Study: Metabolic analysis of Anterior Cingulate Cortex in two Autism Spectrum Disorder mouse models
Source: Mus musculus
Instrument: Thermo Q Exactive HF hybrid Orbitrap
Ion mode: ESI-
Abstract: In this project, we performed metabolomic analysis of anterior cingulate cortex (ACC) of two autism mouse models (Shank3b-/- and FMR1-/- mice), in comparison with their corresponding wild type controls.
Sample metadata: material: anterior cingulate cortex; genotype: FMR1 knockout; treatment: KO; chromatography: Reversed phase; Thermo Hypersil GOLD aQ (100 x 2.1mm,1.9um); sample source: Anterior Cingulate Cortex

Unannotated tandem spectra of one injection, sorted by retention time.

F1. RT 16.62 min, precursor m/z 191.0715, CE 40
58.9946  1000,
59.0139  880,
108.9962  813,
144.8662  712,
76.9701  360,
94.9803  317

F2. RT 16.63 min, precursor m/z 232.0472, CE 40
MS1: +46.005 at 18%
232.0474  1000,
59.0140  491

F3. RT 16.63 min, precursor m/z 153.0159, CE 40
133.0097  1000,
153.0164  187,
134.0092  25,
108.9241  20

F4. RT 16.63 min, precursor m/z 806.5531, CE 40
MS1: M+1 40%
806.5545  1000,
96.9603  959,
255.2347  713,
78.9594  628,
232.8198  591,
283.2654  522,
152.1718  454,
764.9718  452,
445.4369  394

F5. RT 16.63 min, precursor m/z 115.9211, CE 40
115.9210  1000,
99.9261  402,
100.9265  11

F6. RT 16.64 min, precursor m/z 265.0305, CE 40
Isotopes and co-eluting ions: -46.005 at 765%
133.0096  1000,
265.0322  344,
221.0233  174,
131.0142  106,
96.9602  94,
155.0400  57,
80.9717  53,
208.8789  53

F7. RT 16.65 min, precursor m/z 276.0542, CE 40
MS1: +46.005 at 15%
130.0178  1000,
131.0144  947,
276.0548  535,
145.0290  382,
144.0337  352,
232.0476  301,
202.7988  212,
145.0160  161,
265.2292  155,
72.0466  152

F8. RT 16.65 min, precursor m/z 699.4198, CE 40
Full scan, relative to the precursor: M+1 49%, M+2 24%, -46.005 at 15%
302.2831  1000,
455.1439  626,
395.1755  393,
363.1505  362,
639.3963  318,
423.1196  267,
268.2989  242,
129.8570  230,
79.9419  204

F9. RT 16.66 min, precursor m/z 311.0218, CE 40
302.2820  1000,
293.0120  328,
150.1197  300,
278.9972  281,
168.1398  271

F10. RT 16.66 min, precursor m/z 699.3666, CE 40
699.3616  1000,
302.3075  373,
395.1761  315,
423.1153  202,
455.1400  188,
258.2425  150,
122.0397  149,
120.9532  144,
61.9227  129

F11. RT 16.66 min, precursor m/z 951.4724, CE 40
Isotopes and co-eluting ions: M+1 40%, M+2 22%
302.2745  1000,
302.3147  876,
283.2638  495,
890.2318  458,
762.8935  445,
121.1227  438,
227.8599  436,
424.8559  411,
466.9144  400,
224.9231  376,
216.0761  366,
101.9034  363

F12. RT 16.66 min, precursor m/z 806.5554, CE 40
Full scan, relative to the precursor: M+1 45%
806.5499  1000,
96.9602  900,
255.2327  810,
101.1280  678,
253.2197  566,
294.7132  556,
221.9135  474,
89.8718  424

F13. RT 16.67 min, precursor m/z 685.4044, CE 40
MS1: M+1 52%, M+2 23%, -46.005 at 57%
381.1603  1000,
625.3815  458,
363.1496  354,
302.2838  268,
423.1167  130,
270.9240  115,
441.1269  100,
676.2111  81,
101.1336  75,
410.1717  75,
639.3041  72,
109.8637  66

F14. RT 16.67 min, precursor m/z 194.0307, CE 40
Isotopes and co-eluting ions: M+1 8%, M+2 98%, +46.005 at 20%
130.0178  1000,
131.0147  398,
112.9409  392,
51.0459  379

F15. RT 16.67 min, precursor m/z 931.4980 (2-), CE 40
931.4988  1000,
302.3069  473,
290.0911  298,
302.2641  239,
1323.8713  178,
886.8852  177,
1307.9692  175,
274.9653  146,
412.9716  146,
186.8561  138,
146.2218  133,
128.5903  128

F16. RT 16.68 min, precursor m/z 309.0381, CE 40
177.0158  1000,
291.0244  993,
270.0504  761,
237.1828  669

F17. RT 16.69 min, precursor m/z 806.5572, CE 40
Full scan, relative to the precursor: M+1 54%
302.3095  1000,
302.2685  659,
255.2327  469,
78.9593  404,
545.4594  325,
87.0518  284,
277.3445  281

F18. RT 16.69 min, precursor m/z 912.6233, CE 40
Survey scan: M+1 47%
115.9210  1000,
472.8798  767,
395.0078  742,
661.6300  734,
279.7441  655,
268.8265  606

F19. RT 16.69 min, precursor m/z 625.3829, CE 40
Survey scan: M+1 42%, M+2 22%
381.1602  1000,
363.1495  365,
625.3833  227,
210.9558  59,
365.1257  50,
381.2182  33,
587.6479  27,
101.1313  24,
68.9238  21

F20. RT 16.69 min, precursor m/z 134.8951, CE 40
134.8951  1000,
99.9262  93,
120.9772  38

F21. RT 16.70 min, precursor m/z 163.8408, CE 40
163.8409  1000,
144.0338  293,
119.9248  83,
114.1770  82,
70.6528  78,
155.6260  77

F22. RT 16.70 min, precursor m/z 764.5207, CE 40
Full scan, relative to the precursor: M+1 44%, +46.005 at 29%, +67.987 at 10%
303.2332  1000,
302.2842  537,
255.2347  516,
281.2483  436,
227.2002  417,
275.8778  318,
78.9592  295,
495.8710  283,
107.0050  282,
413.9034  277,
116.0430  272,
109.9547  265,
274.8800  264,
651.5382  248

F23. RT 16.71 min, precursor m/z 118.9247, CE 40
118.9246  1000,
101.9243  29,
99.9268  27,
97.0875  17

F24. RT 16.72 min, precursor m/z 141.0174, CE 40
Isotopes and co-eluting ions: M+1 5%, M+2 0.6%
59.0140  1000,
98.0046  88,
64.5161  85,
88.6947  81,
50.7310  81,
63.4551  75,
96.5357  72

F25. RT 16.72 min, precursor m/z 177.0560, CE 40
59.0140  1000,
145.0295  417,
146.8992  384,
172.8815  347,
149.1164  286,
90.9341  273,
169.1595  261

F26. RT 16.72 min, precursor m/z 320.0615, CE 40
302.2894  1000,
302.0484  267,
149.0796  264,
127.0069  215,
72.0652  205

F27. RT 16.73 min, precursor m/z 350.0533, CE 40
302.3005  1000,
314.0301  692,
218.0310  636,
183.8555  575,
141.1539  489

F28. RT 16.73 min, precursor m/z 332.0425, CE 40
332.0396  1000,
314.0312  951,
288.0343  420,
54.9633  379,
90.9056  333,
310.1514  324

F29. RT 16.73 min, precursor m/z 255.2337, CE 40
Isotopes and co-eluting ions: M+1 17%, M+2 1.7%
255.2338  1000,
63.8081  12

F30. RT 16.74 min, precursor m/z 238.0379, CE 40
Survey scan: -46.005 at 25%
59.0141  1000,
60.0173  169,
159.8317  103,
210.0860  97,
129.9045  90,
102.0768  89,
80.9677  84

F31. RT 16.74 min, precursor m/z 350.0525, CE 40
218.0322  1000,
219.0277  838,
101.1330  685,
298.8565  623

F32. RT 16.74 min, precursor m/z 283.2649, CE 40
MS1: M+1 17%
283.2651  1000,
70.8159  12

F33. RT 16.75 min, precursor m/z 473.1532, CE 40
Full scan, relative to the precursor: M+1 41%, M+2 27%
473.1502  1000,
302.2873  454,
238.0739  293,
423.1206  287,
80.9672  285,
364.3662  281,
467.8598  259,
132.1310  247,
65.0013  230

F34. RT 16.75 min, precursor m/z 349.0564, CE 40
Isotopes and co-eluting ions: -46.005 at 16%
302.2740  1000,
302.3136  828,
218.0314  652,
268.0302  503,
331.0467  439

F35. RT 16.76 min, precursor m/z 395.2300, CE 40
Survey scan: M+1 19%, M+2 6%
59.0140  1000,
175.8596  99,
216.9584  91,
130.9152  89

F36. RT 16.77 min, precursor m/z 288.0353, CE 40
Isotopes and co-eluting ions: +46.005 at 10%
288.0353  1000,
149.1227  79,
138.9317  77,
167.0830  71,
118.8763  71,
127.0034  68

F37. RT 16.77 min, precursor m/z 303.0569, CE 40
173.0281  1000,
285.0459  611,
172.0322  507

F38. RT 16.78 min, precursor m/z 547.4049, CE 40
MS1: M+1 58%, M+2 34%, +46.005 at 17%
547.4046  1000,
303.1826  668,
287.1507  97,
531.3646  67,
170.9022  50

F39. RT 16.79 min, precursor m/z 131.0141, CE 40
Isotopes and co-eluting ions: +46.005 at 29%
131.0140  1000,
115.9212  647,
93.9005  97

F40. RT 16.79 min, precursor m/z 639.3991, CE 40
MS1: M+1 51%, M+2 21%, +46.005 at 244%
395.1751  1000,
639.3984  367,
363.1504  281,
107.1445  164,
590.2588  161,
560.2820  159,
449.6899  138,
80.9606  119,
62.9277  116

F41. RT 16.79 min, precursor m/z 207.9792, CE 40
59.0140  1000,
59.7419  76,
75.9641  75,
51.1651  75,
52.9868  72

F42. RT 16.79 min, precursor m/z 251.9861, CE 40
134.5832  1000,
80.9650  975,
57.6010  970,
225.3033  964,
210.4437  946,
129.0646  905,
68.7238  899

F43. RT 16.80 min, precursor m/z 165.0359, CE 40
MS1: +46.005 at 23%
145.0295  1000,
50.7446  172,
124.8866  169,
145.4215  157,
78.4877  153,
86.6486  151,
88.6797  144

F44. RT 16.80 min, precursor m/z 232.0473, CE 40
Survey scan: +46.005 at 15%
232.0472  1000,
59.0140  100,
143.9254  74,
86.0099  27,
142.9251  26,
87.0072  25,
70.9516  22

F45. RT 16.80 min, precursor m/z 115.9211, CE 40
115.9210  1000,
99.9261  393,
100.9261  13

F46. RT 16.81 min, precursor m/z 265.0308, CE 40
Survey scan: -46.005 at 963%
133.0095  1000,
131.0139  291,
265.0319  273,
221.0234  258,
247.0226  81,
132.0133  50,
245.0248  42,
59.0138  39,
138.8493  25,
122.9044  23

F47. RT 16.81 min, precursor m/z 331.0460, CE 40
331.0461  1000,
313.0370  962,
287.0376  412,
271.2776  228,
302.3028  216,
288.3151  209,
108.9689  207,
148.8757  202

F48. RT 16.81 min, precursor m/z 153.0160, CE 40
133.0096  1000,
153.0166  215,
125.8967  42,
110.9924  38

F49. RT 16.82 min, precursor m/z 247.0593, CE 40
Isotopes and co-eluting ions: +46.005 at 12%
115.0209  1000,
247.0606  1000,
142.9255  400,
80.9616  335

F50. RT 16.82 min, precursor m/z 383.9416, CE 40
59.0140  1000,
235.9745  380,
228.1465  228,
181.0369  220,
177.9053  214,
107.0970  198

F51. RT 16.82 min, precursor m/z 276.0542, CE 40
131.0141  1000,
130.0177  909,
276.0544  501,
145.0297  431,
144.0335  411,
232.0474  255,
258.0447  128,
233.0439  101,
132.0141  65,
244.0276  60,
224.9702  46,
112.1271  37

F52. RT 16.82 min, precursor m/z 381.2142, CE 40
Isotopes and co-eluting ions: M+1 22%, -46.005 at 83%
302.2877  1000,
59.0141  983,
267.0578  220,
109.3202  210,
149.7975  204,
52.0973  199

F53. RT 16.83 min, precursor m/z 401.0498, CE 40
383.0382  1000,
339.0062  329,
157.0721  303,
236.9744  296

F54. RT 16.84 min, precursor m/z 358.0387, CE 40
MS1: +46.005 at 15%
358.0408  1000,
314.0321  421,
302.2873  308,
180.0101  222,
244.9887  210,
234.0643  173

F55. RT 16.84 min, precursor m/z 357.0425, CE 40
357.0421  1000,
313.0349  280,
302.2929  259,
340.0316  170,
59.0138  169,
74.9238  146,
81.8994  141,
79.9708  126

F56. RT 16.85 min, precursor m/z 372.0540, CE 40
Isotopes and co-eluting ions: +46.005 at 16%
372.0556  1000,
328.0480  379,
59.0140  327,
254.8194  323

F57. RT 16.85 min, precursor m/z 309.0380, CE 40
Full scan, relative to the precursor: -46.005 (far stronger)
177.0150  1000,
291.0282  788,
302.2909  612,
133.0098  250,
209.1811  236,
113.0546  204

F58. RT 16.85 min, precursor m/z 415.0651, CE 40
302.3094  1000,
397.0529  841,
275.2170  732,
383.0412  654,
305.6998  635,
73.0698  623,
108.0554  611

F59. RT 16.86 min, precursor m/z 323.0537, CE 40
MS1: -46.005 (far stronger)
177.0154  1000,
88.9482  827,
76.5083  812,
67.2094  792,
197.3304  787,
60.7437  772,
166.4111  767,
73.0713  706

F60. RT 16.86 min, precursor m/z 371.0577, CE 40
371.0585  1000,
59.0140  379,
302.3034  323,
215.1086  307,
349.2291  272,
327.3142  271,
327.0480  258,
172.9424  256,
123.0699  233
